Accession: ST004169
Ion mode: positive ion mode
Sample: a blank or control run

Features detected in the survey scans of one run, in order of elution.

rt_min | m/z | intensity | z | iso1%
1.98 | 274.273 | 1.7e4 | - | -
1.98 | 166.117 | 1.6e4 | - | -
1.98 | 168.102 | 1.6e4 | - | -
1.98 | 245.149 | 1.4e4 | - | -
1.98 | 184.097 | 1.4e4 | - | -
1.98 | 168.066 | 1.3e4 | - | -
2.02 | 152.070 | 8.7e4 | - | -
2.02 | 231.134 | 7.5e4 | - | -
2.02 | 186.112 | 6.1e4 | - | -
2.02 | 185.627 | 5.6e4 | - | -
2.02 | 133.134 | 5.2e4 | - | -
2.02 | 187.108 | 4.6e4 | - | -
2.02 | 250.050 | 4.0e4 | - | -
2.02 | 206.140 | 4.0e4 | - | -
2.02 | 340.164 | 4.0e4 | - | -
2.02 | 118.082 | 3.4e4 | - | -
2.02 | 157.097 | 3.1e4 | - | -
2.02 | 190.107 | 3.0e4 | - | -
2.02 | 210.087 | 2.0e4 | - | -
2.02 | 151.061 | 1.7e4 | - | -
2.02 | 231.124 | 1.7e4 | - | -
2.02 | 182.117 | 1.6e4 | - | -
2.02 | 261.159 | 1.2e4 | - | -
2.02 | 245.113 | 1.2e4 | - | -
2.05 | 423.182 | 8.7e4 | - | -
2.05 | 194.118 | 8.3e4 | - | -
2.05 | 123.040 | 5.9e4 | - | -
2.05 | 445.164 | 3.0e4 | - | -
2.05 | 120.066 | 2.8e4 | - | -
2.05 | 331.988 | 2.3e4 | - | -
2.05 | 154.072 | 2.1e4 | - | -
2.05 | 149.128 | 1.8e4 | - | -
2.05 | 154.097 | 1.8e4 | - | -
2.05 | 140.045 | 1.5e4 | - | -
2.05 | 131.056 | 1.3e4 | - | -
2.08 | 153.051 | 5.0e4 | - | -
2.08 | 213.094 | 3.9e4 | - | -
2.08 | 160.097 | 3.2e4 | - | -
2.08 | 128.071 | 2.8e4 | - | -
2.08 | 85.040 | 2.8e4 | - | -
